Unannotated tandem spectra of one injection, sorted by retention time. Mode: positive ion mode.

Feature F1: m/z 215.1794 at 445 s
215.1793: 999
187.1482: 99
186.1406: 32
174.1366: 39
173.1325: 412
172.1227: 34
171.1165: 30
160.1225: 50
159.1168: 556
147.1169: 126
146.1042: 73
145.1012: 868
135.1171: 43
133.1011: 147
131.0856: 223
121.1014: 165
119.0856: 159
117.0701: 41
109.1015: 149
107.0858: 222
105.0703: 86
95.0859: 217
93.0703: 74
81.0703: 71
79.0546: 31
69.0705: 99
67.0548: 49
57.0705: 36

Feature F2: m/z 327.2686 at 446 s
327.2683: 999
309.2581: 139
203.1794: 119
191.1792: 77
161.1327: 128
159.1171: 83
149.1328: 84
147.1170: 163
145.1010: 74
137.0963: 825
135.1170: 130
135.0806: 127
133.1013: 127
123.1169: 129
123.0807: 783
121.1014: 264
119.0857: 109
111.0807: 119
109.1015: 356
107.0859: 210
105.0703: 75
95.0860: 297
93.0704: 105
89.0603: 91
81.0705: 182
67.0549: 77
64.0488: 113
57.0707: 174

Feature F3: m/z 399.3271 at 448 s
381.3146: 215
287.2368: 189
269.2263: 795
215.1794: 151
203.1793: 122
201.1639: 224
189.1638: 233
187.1480: 221
175.1483: 415
173.1324: 229
163.1481: 463
161.1325: 440
159.1169: 398
149.1325: 461
147.1168: 312
145.1011: 246
137.0963: 154
135.1168: 392
133.1012: 450
123.1170: 234
121.1014: 479
119.0858: 270
109.1015: 999
107.0858: 457
105.0702: 208
95.0860: 483
93.0703: 260
81.0704: 859

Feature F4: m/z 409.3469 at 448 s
217.1953: 302
203.1796: 737
201.1640: 334
189.1639: 270
187.1482: 461
175.1484: 377
173.1327: 304
163.1485: 289
161.1327: 487
159.1169: 336
149.1327: 550
147.1169: 519
145.1013: 340
137.1326: 331
135.1169: 564
135.0806: 255
133.1014: 567
123.1172: 408
121.1015: 637
119.0858: 356
109.1016: 635
107.0859: 575
105.0704: 265
95.0860: 999
93.0704: 274
85.0654: 335
81.0705: 602
69.0706: 288

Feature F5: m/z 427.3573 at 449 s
215.1796: 203
205.1586: 345
203.1794: 418
201.1641: 374
189.1638: 592
187.1481: 294
177.1641: 203
175.1481: 401
173.1327: 188
163.1481: 331
161.1325: 506
159.1170: 321
149.1325: 538
147.1168: 492
145.1011: 259
135.1169: 451
133.1013: 546
123.1170: 316
121.1014: 696
119.0857: 448
109.1015: 619
107.0859: 607
105.0702: 230
95.0860: 999
93.0704: 276
83.0861: 192
81.0704: 566
69.0706: 254

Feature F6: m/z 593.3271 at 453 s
570.3237: 212
534.2594: 170
533.2563: 671
528.2748: 92
527.2696: 266
512.2405: 93
511.2308: 492
510.2628: 80
509.2617: 416
495.2417: 105
493.2254: 269
491.2068: 175
478.2007: 143
465.2665: 100
461.2137: 131
453.2315: 70
451.2160: 218
447.2168: 78
445.2036: 68
435.2217: 70
433.2048: 153
419.1880: 114
395.1885: 131
367.1932: 72
229.0374: 74
116.9725: 999
115.9646: 308
95.0860: 96

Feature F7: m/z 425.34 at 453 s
215.1788: 214
203.1794: 293
201.1637: 264
191.1794: 235
189.1634: 402
187.1482: 255
175.1480: 336
173.1321: 207
163.1483: 218
161.1325: 506
159.1166: 331
149.1321: 533
147.1166: 529
145.1009: 268
137.1325: 272
135.1166: 662
133.1011: 473
123.1167: 506
121.1012: 705
119.0855: 470
109.1012: 877
107.0857: 721
105.0701: 216
95.0858: 999
93.0700: 367
83.0859: 255
81.0703: 624
69.0704: 391

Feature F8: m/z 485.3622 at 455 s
265.1795: 999
249.1849: 221
203.1797: 236
195.1016: 460
189.1640: 202
179.1430: 140
177.0912: 201
167.1066: 564
161.1324: 270
149.1324: 235
147.1168: 631
145.1016: 155
135.1169: 350
133.1013: 451
123.1168: 194
121.1013: 561
119.0857: 318
111.0810: 139
109.1014: 466
107.0859: 489
105.0702: 239
95.0859: 636
93.0703: 376
83.0861: 184
81.0704: 388
69.0704: 201
57.0706: 183
55.0549: 164

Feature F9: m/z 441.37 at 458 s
215.1801: 243
203.1802: 436
201.1646: 392
191.1793: 263
189.1646: 462
187.1487: 310
177.1644: 268
175.1491: 374
173.1326: 273
163.1490: 365
161.1329: 505
159.1174: 407
149.1330: 716
147.1175: 611
145.1018: 227
135.1174: 683
133.1018: 573
123.1174: 518
121.1018: 853
119.0862: 571
109.1019: 999
107.0862: 672
105.0705: 297
95.0863: 997
93.0707: 376
83.0864: 213
81.0706: 629
69.0708: 320

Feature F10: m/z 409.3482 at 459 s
409.3503: 245
391.3358: 198
284.1764: 291
203.1792: 323
201.1638: 204
191.1429: 203
189.1636: 314
177.1636: 270
175.1481: 305
173.1324: 221
163.1481: 349
161.1324: 288
149.1324: 673
147.1167: 408
137.1324: 229
135.1168: 794
133.1011: 375
123.1169: 767
121.1013: 962
119.0857: 310
109.1014: 787
107.0858: 544
105.0702: 205
95.0859: 999
93.0703: 235
83.0859: 256
81.0704: 441
69.0704: 598

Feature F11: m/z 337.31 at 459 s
153.0907: 66
149.1324: 49
147.1169: 52
137.1323: 65
135.1169: 99
133.1014: 76
123.1169: 252
121.1012: 123
119.0857: 53
111.1171: 158
111.0807: 42
109.1015: 588
107.0860: 97
105.0700: 43
97.1015: 498
95.0859: 999
93.0703: 92
85.1016: 78
85.0653: 54
83.0860: 644
81.0704: 794
79.0548: 51
71.0862: 170
71.0497: 122
69.0705: 683
67.0549: 356
57.0706: 269
55.0549: 316

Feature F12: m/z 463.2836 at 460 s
463.2802: 999
356.2288: 146
355.2256: 912
131.0474: 72
121.1018: 22
95.0861: 31
89.0602: 27
81.0705: 24

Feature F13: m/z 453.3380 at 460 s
435.3249: 158
219.1751: 165
213.1643: 178
201.1642: 510
199.1483: 190
189.1644: 195
187.1488: 344
175.1486: 403
173.1325: 315
163.1482: 152
161.1328: 256
159.1168: 498
149.1324: 227
147.1171: 359
145.1009: 252
137.0961: 245
135.1171: 297
133.1015: 681
121.1016: 999
119.0856: 300
109.1015: 478
107.0860: 491
105.0704: 246
95.0860: 487
93.0704: 390
81.0705: 653
64.0916: 253
64.0879: 237

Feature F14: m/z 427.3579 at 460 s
324.3257: 155
229.1957: 179
189.1647: 199
175.1485: 239
163.1485: 267
163.1121: 154
161.1328: 293
159.1169: 157
149.1326: 425
149.0963: 225
147.1171: 342
145.1013: 188
137.1326: 241
135.1171: 549
133.1015: 418
123.1172: 501
121.1015: 738
119.0859: 360
109.1016: 796
107.0860: 545
97.1019: 176
95.0861: 999
93.0704: 253
83.0863: 242
81.0705: 593
69.0705: 319
57.0708: 215
55.0550: 156

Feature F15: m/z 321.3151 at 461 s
321.3156: 155
303.3041: 120
212.9851: 413
163.1482: 129
149.1327: 211
137.1326: 89
137.0961: 123
135.1169: 398
123.1171: 276
121.1014: 396
111.1171: 269
109.1014: 580
107.0858: 253
97.1016: 727
97.0651: 96
95.0860: 928
93.0704: 263
85.1016: 205
85.0653: 98
83.0861: 938
81.0704: 768
79.0548: 99
71.0862: 323
69.0705: 999
67.0549: 397
64.0884: 228
57.0706: 449
55.0550: 460

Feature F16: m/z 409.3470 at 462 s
217.1947: 212
203.1795: 390
201.1632: 160
189.1638: 259
187.1483: 212
175.1480: 190
173.1329: 143
163.1482: 199
161.1327: 264
159.1167: 141
149.1326: 375
147.1169: 291
145.1014: 171
137.1327: 359
135.1170: 506
133.1015: 318
123.1171: 414
121.1015: 570
119.0859: 281
109.1015: 695
107.0859: 451
105.0703: 186
95.0860: 999
93.0703: 219
85.0653: 160
83.0861: 292
81.0705: 533
69.0705: 382

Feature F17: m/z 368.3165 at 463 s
351.0869: 138
310.2743: 269
292.2630: 300
280.2633: 157
262.2524: 144
135.1173: 131
133.1013: 121
130.0865: 302
123.1174: 152
121.1016: 215
114.0917: 678
109.1015: 268
107.0860: 176
97.1017: 148
95.0860: 445
93.0706: 177
86.0970: 182
86.0606: 622
83.0861: 246
81.0704: 382
74.0607: 999
72.0450: 351
69.0706: 260
67.0548: 260
58.0659: 134
57.0707: 133
57.0343: 200
56.0502: 159

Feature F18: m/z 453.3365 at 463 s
453.3374: 489
435.3250: 441
233.1898: 702
217.1587: 643
203.1791: 408
201.1638: 431
199.1484: 393
189.1642: 443
187.1480: 571
187.0372: 340
175.1482: 729
173.1322: 536
161.1324: 695
159.1170: 599
149.1322: 368
149.0961: 393
147.1169: 654
145.1012: 421
135.1171: 655
133.1013: 719
121.1014: 999
119.0856: 529
109.1016: 774
107.0858: 697
95.0859: 885
93.0704: 371
89.0601: 384
81.0704: 707

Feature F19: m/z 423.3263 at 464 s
293.2267: 760
217.1588: 401
213.1643: 391
205.1590: 385
203.1434: 393
201.1639: 528
199.1485: 396
191.1434: 382
187.1481: 652
175.1483: 580
173.1326: 592
161.1327: 557
159.1170: 640
149.1326: 391
147.1169: 725
145.1013: 613
135.1170: 639
133.1013: 771
123.1172: 372
121.1016: 764
119.0859: 626
111.0808: 679
109.1016: 999
107.0860: 800
95.0860: 849
93.0705: 416
81.0705: 688
64.0074: 463

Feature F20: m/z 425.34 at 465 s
295.2420: 325
229.1952: 273
215.1793: 288
203.1799: 413
201.1640: 455
189.1640: 437
187.1484: 390
177.1638: 414
175.1483: 571
173.1327: 360
163.1483: 386
161.1327: 510
159.1170: 358
149.1326: 523
147.1170: 414
145.1012: 291
137.1327: 362
135.1171: 753
133.1014: 573
123.1171: 731
121.1015: 953
119.0858: 376
109.1016: 839
107.0860: 576
95.0861: 999
93.0704: 317
85.0654: 242
81.0705: 713

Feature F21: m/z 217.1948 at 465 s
217.1947: 999
189.1637: 54
175.1478: 136
162.1353: 33
161.1322: 518
159.1167: 53
149.1320: 37
147.1166: 343
137.1321: 38
135.1168: 122
133.1010: 188
124.1198: 41
123.1168: 498
121.1012: 520
119.0856: 234
110.1046: 40
109.1013: 945
107.0857: 416
105.0700: 184
96.0891: 37
95.0858: 745
93.0703: 117
91.0544: 42
83.0859: 41
81.0703: 251
69.0704: 120
67.0548: 102
55.0549: 38

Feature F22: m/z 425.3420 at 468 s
313.2515: 185
295.2431: 592
219.1750: 275
215.1806: 229
205.1597: 249
201.1644: 450
199.1487: 237
193.1597: 251
189.1640: 245
187.1487: 395
175.1488: 615
173.1331: 376
163.1484: 258
161.1332: 428
159.1171: 388
149.1330: 282
147.1175: 321
145.1018: 353
135.1174: 485
133.1017: 670
121.1018: 999
119.0863: 275
109.1019: 440
107.0862: 458
95.0864: 536
93.0707: 260
85.0656: 535
81.0706: 601

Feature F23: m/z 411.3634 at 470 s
203.1802: 106
191.1791: 113
191.1067: 404
189.1637: 121
175.1481: 145
175.1118: 152
173.0964: 420
163.1478: 115
161.1324: 142
159.1171: 129
149.1327: 211
147.1170: 179
145.1013: 121
137.1326: 719
135.1170: 263
133.1014: 173
123.1170: 326
121.1014: 263
119.0858: 147
109.1015: 501
107.0858: 247
95.0860: 999
93.0704: 132
85.0653: 184
83.0862: 174
81.0704: 680
69.0705: 419
57.0706: 139

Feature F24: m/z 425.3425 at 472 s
295.2412: 298
215.1793: 241
203.1792: 300
201.1634: 388
189.1634: 419
187.1483: 286
175.1480: 503
173.1324: 298
161.1322: 436
159.1165: 314
149.1323: 384
147.1166: 445
145.1008: 280
135.1167: 613
135.0802: 230
133.1010: 543
123.1168: 442
121.1012: 999
119.0856: 374
109.1013: 707
107.0857: 625
95.0858: 813
93.0702: 323
85.0652: 261
83.0859: 218
81.0703: 621
69.0704: 385
63.9303: 227

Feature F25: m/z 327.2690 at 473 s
327.2690: 485
309.2578: 812
213.1643: 338
201.1641: 359
199.1485: 458
187.1485: 332
175.1485: 298
173.1328: 415
161.1328: 583
159.1170: 467
149.1328: 368
147.1171: 641
145.1015: 436
135.1169: 350
133.1014: 425
131.0859: 241
123.1172: 242
121.1016: 715
119.0859: 418
109.1017: 710
109.0653: 330
107.0861: 728
105.0704: 448
95.0861: 999
93.0705: 673
81.0705: 890
67.0549: 266
63.9576: 307

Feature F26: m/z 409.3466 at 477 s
203.1795: 380
201.1639: 175
191.1796: 166
189.1635: 232
187.1483: 168
177.1637: 188
175.1481: 286
173.1326: 192
163.1482: 195
161.1324: 350
159.1166: 167
149.1326: 461
147.1168: 317
145.1012: 167
137.1325: 302
135.1169: 473
133.1012: 358
123.1170: 412
121.1014: 558
119.0855: 314
109.1015: 747
107.0858: 443
105.0701: 176
95.0859: 999
93.0704: 207
83.0860: 193
81.0704: 569
69.0705: 303

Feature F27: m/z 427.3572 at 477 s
297.2573: 275
217.1950: 206
203.1794: 251
201.1635: 323
191.1795: 326
189.1635: 461
177.1636: 458
175.1480: 464
173.1323: 188
163.1480: 368
161.1324: 352
159.1165: 291
149.1325: 370
149.0959: 222
147.1167: 377
145.1010: 218
137.0960: 221
135.1168: 545
133.1011: 526
123.1169: 427
121.1013: 999
119.0856: 356
109.1014: 787
107.0858: 492
105.0701: 232
95.0858: 892
93.0702: 304
81.0703: 736

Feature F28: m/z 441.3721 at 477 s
269.2268: 292
201.1645: 201
189.1642: 245
187.1486: 204
175.1486: 281
173.1328: 211
163.1485: 430
161.1327: 370
159.1173: 234
149.1329: 440
147.1171: 282
145.1018: 208
135.1173: 517
133.1015: 350
123.1173: 268
121.1017: 581
119.0860: 242
109.1017: 609
107.0861: 581
105.0705: 241
97.1018: 232
95.0862: 779
93.0706: 265
83.0863: 406
81.0706: 999
69.0707: 465
57.0707: 377
55.0551: 263

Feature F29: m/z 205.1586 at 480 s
205.1586: 94
187.1478: 86
163.1480: 66
161.1321: 75
161.0594: 82
159.1169: 62
149.1324: 37
148.1200: 35
147.1167: 81
145.1011: 143
135.1166: 45
134.1043: 75
133.1011: 999
131.0856: 52
121.1013: 107
119.0856: 83
113.9638: 209
109.1013: 78
107.0857: 101
105.0701: 334
99.0807: 38
95.0858: 75
93.0702: 64
91.0545: 88
85.0651: 40
81.0703: 29
69.0703: 30
63.9108: 60

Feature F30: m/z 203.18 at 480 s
203.1796: 999
175.1482: 113
161.1326: 187
161.0823: 97
148.1205: 39
147.1169: 620
135.1169: 28
133.1013: 268
123.1169: 55
121.1014: 160
120.0559: 30
119.0857: 189
109.1015: 397
108.0890: 27
107.0859: 418
105.0702: 185
96.0891: 35
95.0860: 671
93.0703: 136
91.0546: 36
81.0704: 307
79.0546: 35
69.0705: 87
67.0550: 48
63.9130: 29
63.9104: 68
63.9062: 43
55.0548: 34

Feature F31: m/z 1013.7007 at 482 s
1013.6973: 999

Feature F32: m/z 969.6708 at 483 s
969.6719: 999

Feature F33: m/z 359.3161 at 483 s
341.3042: 22
230.0836: 23
123.1172: 80
117.0910: 21
111.1174: 81
109.1018: 269
105.0703: 35
97.1018: 195
95.0862: 518
86.1053: 22
85.1020: 515
83.0862: 232
81.0706: 319
75.0449: 38
71.0863: 772
69.0707: 184
67.0551: 203
57.0708: 999
57.0343: 64
55.0550: 91

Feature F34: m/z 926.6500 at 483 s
926.6469: 999
925.6435: 994

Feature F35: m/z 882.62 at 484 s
882.6209: 947
881.6177: 999

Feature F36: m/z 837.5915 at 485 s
837.5912: 999
64.1240: 15

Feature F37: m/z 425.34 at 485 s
229.1953: 521
215.1795: 259
201.1640: 399
189.1639: 334
187.1483: 413
177.1638: 232
175.1483: 568
173.1327: 364
163.1481: 350
163.1117: 279
161.1327: 409
159.1169: 450
151.1120: 274
149.1326: 590
147.1169: 428
145.1013: 355
137.1325: 357
135.1170: 772
133.1013: 545
123.1170: 939
121.1015: 785
119.0858: 427
109.1016: 751
107.0859: 542
95.0860: 999
93.0705: 307
85.0654: 362
81.0704: 624

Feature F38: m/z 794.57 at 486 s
794.8751: 7
794.5694: 782
793.5662: 999

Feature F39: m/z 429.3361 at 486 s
311.2937: 206
231.2103: 394
229.1951: 244
199.1325: 267
189.1640: 299
181.1222: 580
175.1479: 236
161.1323: 315
159.1168: 199
153.1272: 815
149.1323: 331
147.1167: 335
139.0750: 289
137.1325: 246
135.1168: 954
133.1011: 288
127.0754: 274
123.1168: 513
121.1012: 938
119.0856: 266
111.0806: 291
109.1013: 687
107.0858: 474
95.0858: 999
93.0703: 249
83.0861: 214
81.0703: 408
69.0704: 351

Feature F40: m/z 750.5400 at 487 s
750.5410: 779
749.5374: 999

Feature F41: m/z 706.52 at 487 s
706.5158: 925
705.5125: 999

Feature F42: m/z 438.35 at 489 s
307.2417: 289
213.1636: 209
201.1637: 466
199.1482: 379
189.1638: 284
187.1481: 331
175.1481: 540
173.1324: 318
161.1325: 466
159.1168: 612
157.1011: 302
149.1325: 423
149.0961: 291
147.1168: 478
145.1012: 526
137.0961: 398
135.1169: 439
133.1012: 738
131.0855: 246
123.1170: 253
121.1013: 883
119.0856: 503
109.1015: 537
107.0858: 663
105.0702: 475
95.0859: 722
93.0703: 479
81.0704: 999

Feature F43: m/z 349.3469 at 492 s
349.3470: 70
331.3366: 106
177.1637: 51
163.1480: 92
149.1326: 147
137.1325: 92
135.1169: 256
123.1169: 230
121.1013: 323
111.1171: 320
109.1014: 516
107.0858: 166
99.0807: 53
97.1015: 768
97.0653: 83
95.0859: 806
93.0703: 177
85.1016: 181
85.0652: 52
83.0860: 870
81.0704: 697
79.0549: 86
71.0862: 289
71.0497: 53
69.0705: 999
67.0549: 361
57.0706: 497
55.0549: 404

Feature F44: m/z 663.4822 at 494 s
663.4803: 999
549.0707: 5
522.7346: 6
479.7265: 6
407.2446: 5
133.1018: 7
121.1012: 10
95.0863: 8
93.0702: 6
92.9293: 5
81.0703: 6

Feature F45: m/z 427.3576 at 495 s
391.3347: 173
217.1955: 130
203.1793: 295
201.1631: 187
191.1791: 181
189.1639: 170
187.1478: 230
177.1635: 130
175.1484: 190
163.1480: 222
161.1321: 264
159.1169: 183
149.1322: 261
147.1168: 240
145.1006: 148
135.1168: 331
133.1008: 226
123.1169: 326
121.1012: 454
119.0857: 267
111.0806: 452
109.1012: 539
107.0857: 474
95.0859: 999
93.0702: 187
83.0859: 145
81.0703: 469
69.0704: 207

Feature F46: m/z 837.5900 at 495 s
837.5865: 999
552.3082: 8
64.2188: 26

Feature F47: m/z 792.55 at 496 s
792.5516: 999
508.2816: 17
507.2750: 40

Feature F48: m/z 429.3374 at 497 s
311.2940: 999
309.2791: 190
231.2103: 216
199.1328: 190
189.1635: 149
181.1222: 390
173.1323: 150
165.0910: 220
161.1324: 171
153.1273: 464
149.1321: 176
147.1167: 243
139.0755: 133
137.1327: 147
135.1168: 489
133.1012: 153
127.0755: 144
123.1170: 288
121.1013: 604
119.0858: 170
111.0806: 166
109.1014: 465
107.0858: 270
95.0859: 603
83.0859: 144
81.0704: 344
69.0704: 284
57.0706: 133

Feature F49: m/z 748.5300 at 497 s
748.5255: 999
463.2506: 47
351.2151: 15

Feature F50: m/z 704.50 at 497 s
704.4995: 999
420.2285: 9
419.2252: 39

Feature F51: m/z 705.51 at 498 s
705.5075: 999
420.2290: 12
419.2260: 10

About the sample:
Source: Euphorbiaceae
MS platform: Q-Exactive Plus
Preparation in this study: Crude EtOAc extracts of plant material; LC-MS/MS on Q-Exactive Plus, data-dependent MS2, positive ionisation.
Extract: ethyl acetate
Setting: New Caledonia
Method: Q-Exactive Plus, ddMS2, positive mode
Material: plant crude extract
Dataset: New Caledonian Euphorbiaceae part2
